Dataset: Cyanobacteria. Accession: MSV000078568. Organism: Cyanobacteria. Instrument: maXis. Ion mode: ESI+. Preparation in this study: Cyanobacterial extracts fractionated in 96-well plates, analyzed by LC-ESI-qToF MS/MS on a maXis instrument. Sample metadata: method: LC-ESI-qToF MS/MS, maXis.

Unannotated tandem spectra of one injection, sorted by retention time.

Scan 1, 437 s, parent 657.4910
strong (>30%): 657.492
medium (5-30%): 161.127 226.941 265.962 314.105 342.113 344.850 384.121 444.162 464.281 482.435 569.883 578.424 591.266

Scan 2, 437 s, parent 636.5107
strong (>30%): 405.414 459.441 633.453 634.460
medium (5-30%): 453.357 460.441 511.404 573.393 575.234 589.737 591.384 599.408 621.261 633.350

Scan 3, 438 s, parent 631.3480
strong (>30%): 511.397 631.346
medium (5-30%): 453.352 459.443 469.346 512.400
weak (<5%): 331.343 334.259 335.975 454.365 460.443 508.247 533.247 628.238

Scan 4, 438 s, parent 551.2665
strong (>30%): 551.264
medium (5-30%): 177.109 283.183 371.231 415.276 463.206 487.366 503.330 504.335 524.276 533.269 548.368 548.404 549.344

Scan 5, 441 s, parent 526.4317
strong (>30%): 183.214 327.201 399.273 409.333 449.323 509.404 510.404 523.259 526.426
medium (5-30%): 142.935 243.168 259.122 503.047 524.274

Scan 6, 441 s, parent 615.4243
strong (>30%): 615.419
medium (5-30%): 133.086 137.063 143.105 195.125 203.055 221.173 271.262 323.285 543.369 598.459 612.347 613.342 613.406

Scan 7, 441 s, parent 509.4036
strong (>30%): 427.339
medium (5-30%): 133.083 151.072 221.138 257.249 283.165 327.197 411.321 428.343 431.344 465.395 506.330 507.320 509.398

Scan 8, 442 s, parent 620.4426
strong (>30%): 617.418 618.422 620.445
medium (5-30%): 156.094 191.203 226.948 305.143 331.173 406.199 407.214 523.426 545.368 553.347 580.264

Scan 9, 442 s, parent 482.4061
strong (>30%): 177.111 283.173 465.378 482.402
medium (5-30%): 104.044 133.086 155.145 173.133 195.124 221.141 239.148 284.179 466.382 480.810

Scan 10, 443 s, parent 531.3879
strong (>30%): 531.387
medium (5-30%): 529.283 529.405
weak (<5%): 234.995 237.169 262.929 365.306 449.328 451.338 475.435 496.763 527.678 529.365 529.838

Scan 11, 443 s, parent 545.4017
strong (>30%): 545.401
medium (5-30%): 158.910 228.746 272.266 272.881 331.162 442.477 460.727 480.468 498.492 543.453
weak (<5%): 311.212 425.338 450.328

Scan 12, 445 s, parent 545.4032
strong (>30%): 545.400
medium (5-30%): 200.173 217.195 242.089 280.848 301.255 484.049 489.996 498.483 499.482 504.731 507.987 543.271 543.376

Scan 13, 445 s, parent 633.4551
strong (>30%): 633.455
medium (5-30%): 158.968 226.946 254.180 294.932 430.907 451.263 490.851 509.255 511.407 535.433 591.885 631.237 631.347

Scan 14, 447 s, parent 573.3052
strong (>30%): 573.302
medium (5-30%): 220.079 284.855 355.186 357.140 453.351 493.407 553.437
weak (<5%): 151.038 269.136 297.278 381.298 433.121 554.378

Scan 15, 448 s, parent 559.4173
strong (>30%): 559.415
medium (5-30%): 185.080 188.978 222.127 223.134 275.207 284.271 288.931 398.339 400.216 465.369 519.994 545.390 556.534

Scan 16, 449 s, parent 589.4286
strong (>30%): 589.426
medium (5-30%): 95.090 233.086 271.217 286.103 299.145 380.071 409.341 467.367 470.354 529.370 552.276 587.251 587.390

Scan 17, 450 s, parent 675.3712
strong (>30%): 675.371
medium (5-30%): 136.061 159.077 201.038 265.995 290.153 329.142 390.234 399.202 454.366 487.317 493.217 556.423 673.361

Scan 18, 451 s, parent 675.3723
strong (>30%): 675.368
medium (5-30%): 555.416 578.166
weak (<5%): 199.132 424.905 439.351 470.298 539.452 558.430 583.274 619.945 639.850 672.372 673.090

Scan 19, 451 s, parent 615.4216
strong (>30%): 615.422
medium (5-30%): 167.886 195.059 203.050 279.177 315.290 326.201 330.193 352.248 469.259 497.380 521.207 531.393 613.343

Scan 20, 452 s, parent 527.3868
strong (>30%): 527.383
medium (5-30%): 147.121 191.170 227.055 227.236 265.148 346.307 347.315 409.344 449.384 509.366 509.394 510.407 525.289

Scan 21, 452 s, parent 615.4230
strong (>30%): 615.423
medium (5-30%): 497.384 537.366 613.334
weak (<5%): 174.038 205.850 221.135 235.160 395.368 403.784 537.268 599.000 612.320 613.400

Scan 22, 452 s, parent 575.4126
strong (>30%): 573.305 575.412
medium (5-30%): 167.036 215.024 260.267 345.845 411.360 453.354 454.354 493.415 548.126 572.321 572.350 573.409

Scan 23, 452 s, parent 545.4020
strong (>30%): 543.294 545.401
medium (5-30%): 200.094 227.234 235.160 278.220 301.010 385.347 423.341 439.331 481.967 485.320 498.985 507.512

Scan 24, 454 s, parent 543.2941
strong (>30%): 543.292
medium (5-30%): 191.109 251.045 414.824 423.341 424.346 453.959 474.867 480.479 498.491 507.498 527.376 540.433 541.365

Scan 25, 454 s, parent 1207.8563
strong (>30%): 615.420 616.426
medium (5-30%): 395.364 617.426 1207.849
weak (<5%): 90.980 295.011 396.364 543.290 555.297 615.577 616.204 618.340 620.336

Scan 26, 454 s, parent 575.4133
strong (>30%): 575.414
medium (5-30%): 151.119 168.175 186.126 227.237 249.168 267.187 285.283 287.310 289.177 494.410 535.502 573.294 573.403

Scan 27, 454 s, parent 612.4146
strong (>30%): 154.052 275.735 281.099 281.275 367.149 389.118 395.365 396.368 415.259 444.070 450.683 488.450 543.290 609.895

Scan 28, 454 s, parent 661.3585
strong (>30%): 661.354
medium (5-30%): 130.087 175.147 192.137 199.110 244.091 309.224 514.165 541.404 566.207 610.457 643.560 655.434 658.525

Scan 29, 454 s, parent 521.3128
strong (>30%): 441.354 442.359
medium (5-30%): 194.128 262.139 359.090 362.118 443.364 480.487 498.511 498.984 499.371 519.341
weak (<5%): 179.033 239.144

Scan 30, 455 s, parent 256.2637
strong (>30%): 256.264
medium (5-30%): 102.102 163.070 178.942 237.224
weak (<5%): 157.100 158.159 165.898 195.911 201.185 215.068

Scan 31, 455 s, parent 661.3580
strong (>30%): 661.354
medium (5-30%): 206.015 243.128 243.208 282.137 460.449 500.265 541.399 542.408 626.368 628.455 658.367
weak (<5%): 247.241 563.161

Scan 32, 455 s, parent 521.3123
strong (>30%): 441.354 442.360
medium (5-30%): 443.358
weak (<5%): 153.092 282.321 338.299 420.383 423.346 424.342 434.372 480.482 498.492 498.526 521.315

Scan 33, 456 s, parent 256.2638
strong (>30%): 256.263
weak (<5%): 102.091 115.052 166.114 168.929 185.893 212.211 215.062

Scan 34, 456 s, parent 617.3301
strong (>30%): 617.330
medium (5-30%): 235.163 423.335 497.383 498.385 538.290 538.435 543.293 615.304 615.417 615.486
weak (<5%): 423.253 481.309 579.497

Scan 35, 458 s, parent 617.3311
strong (>30%): 617.328
medium (5-30%): 285.271 293.200 484.960 497.379 537.275 537.429 538.283 543.297 543.727 544.299 556.484 614.479 615.431

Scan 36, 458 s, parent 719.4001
strong (>30%): 719.396
medium (5-30%): 220.203 223.170 248.212 249.214 267.112 301.165 308.864 356.666 406.917 418.187 591.856 619.439 673.378

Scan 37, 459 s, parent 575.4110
strong (>30%): 575.410
medium (5-30%): 150.142 199.127 298.154 358.985 393.345 432.239 494.261 514.828 526.335 566.254 573.370 573.403 573.520

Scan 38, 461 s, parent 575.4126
strong (>30%): 575.409
medium (5-30%): 93.069 131.081 179.974 207.985 244.159 333.256 499.322 537.283 560.477 561.475 567.619 573.317 573.403

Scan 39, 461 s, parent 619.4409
strong (>30%): 617.402 619.437
medium (5-30%): 133.103 185.042 292.964 311.936 423.302 423.342 537.435 543.295 544.305 576.961 594.886 617.345

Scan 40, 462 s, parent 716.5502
strong (>30%): 617.452 716.551
medium (5-30%): 177.128 221.135 260.971 300.082 312.259 315.196 397.251 498.811 510.295 569.921 618.453 647.423

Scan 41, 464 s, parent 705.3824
strong (>30%): 705.383
medium (5-30%): 96.092 430.921 498.935 585.433
weak (<5%): 117.089 128.955 205.105 323.210 427.370 458.209 621.353 637.450 703.530

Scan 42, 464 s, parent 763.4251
strong (>30%): 763.426
medium (5-30%): 231.911 240.105 268.183 285.255 315.001 434.231 479.253 488.873 494.252 632.395 662.493 685.361 761.545

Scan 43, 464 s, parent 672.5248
strong (>30%): 655.508 672.521
medium (5-30%): 177.115 211.094 216.120 257.095 315.293 329.311 350.103 509.316 526.254 612.371 656.505 669.521

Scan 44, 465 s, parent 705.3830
strong (>30%): 705.377
medium (5-30%): 151.094 218.088 226.958 284.180 303.231 381.243 461.085 550.201 585.433 660.340 702.489 702.542 703.442

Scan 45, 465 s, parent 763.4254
strong (>30%): 763.424
medium (5-30%): 430.325 662.484
weak (<5%): 306.204 444.187 444.850 460.351 522.752 528.392 643.465 665.495 727.232 729.429 761.268

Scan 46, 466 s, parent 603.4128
strong (>30%): 603.415
medium (5-30%): 147.111 191.175 194.933 259.142 282.288 375.248 381.337 440.199 593.363 600.399 600.516 600.658 601.406

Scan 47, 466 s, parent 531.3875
strong (>30%): 531.383
medium (5-30%): 149.139 168.067 179.147 319.888 382.142 393.350 394.049 433.937 453.171 480.504 529.312 529.393 529.454

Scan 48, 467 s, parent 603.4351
strong (>30%): 603.441
medium (5-30%): 164.076 171.114 263.188 276.112 313.167 315.189 319.222 399.030 423.151 520.193 575.413 583.466 600.389

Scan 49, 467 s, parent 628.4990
strong (>30%): 611.468 628.499
medium (5-30%): 124.999 126.060 133.085 190.084 294.939 327.147 337.158 375.182 415.266 497.172 559.997 592.873

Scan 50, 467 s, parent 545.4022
strong (>30%): 545.401
medium (5-30%): 159.137 292.119 347.101 420.763 423.339 473.268 479.242 480.495 481.342 498.485 507.167 543.288 543.875

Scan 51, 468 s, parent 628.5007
strong (>30%): 611.470 628.498
medium (5-30%): 117.097 133.083 177.110 285.284 309.182 329.309 415.253 416.256 469.025 612.470 613.469 626.782

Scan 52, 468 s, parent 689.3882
strong (>30%): 569.438 689.385
medium (5-30%): 133.092 226.949 271.082 288.072 472.324 477.272 511.394 570.435 571.446 606.833 651.963 685.476

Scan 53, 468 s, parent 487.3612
strong (>30%): 487.360
medium (5-30%): 179.110 207.205 227.958 235.144 294.854 305.098 414.763 444.195 462.154 462.758 485.347 485.789 485.854

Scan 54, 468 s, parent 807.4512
strong (>30%): 807.445
medium (5-30%): 158.969 224.083 232.063 276.142 294.878 323.024 336.099 358.125 359.154 381.010 498.158 803.133 805.600

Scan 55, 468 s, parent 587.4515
strong (>30%): 133.088 134.049 223.119 363.160 411.361 448.421 518.257 540.811 541.265 568.448 581.257 582.378 584.465 585.853

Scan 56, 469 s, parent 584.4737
strong (>30%): 567.445 584.471
medium (5-30%): 118.097 129.985 161.094 207.140 264.280 265.157 274.105 285.271 507.212 563.402 567.525 568.452

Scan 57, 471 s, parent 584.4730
strong (>30%): 567.446 568.454 584.471
medium (5-30%): 133.086 177.114 221.134 265.806 282.897 285.275 329.308 371.233 496.688 523.415 581.288

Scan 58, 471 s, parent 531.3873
strong (>30%): 531.385
medium (5-30%): 158.117 182.092 221.911 225.118 239.141 259.126 352.745 375.684 428.173 448.986 521.015 529.115 529.370

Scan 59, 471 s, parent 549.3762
strong (>30%): 546.409 549.376
medium (5-30%): 177.059 229.143 287.150 338.347 429.310 476.219 477.233 485.252 517.990 534.936 547.351 547.410

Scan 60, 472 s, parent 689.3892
strong (>30%): 569.439 689.387
medium (5-30%): 570.440
weak (<5%): 127.039 283.195 461.291 511.399 571.444 572.462 582.764 619.430 685.431 686.417 686.506
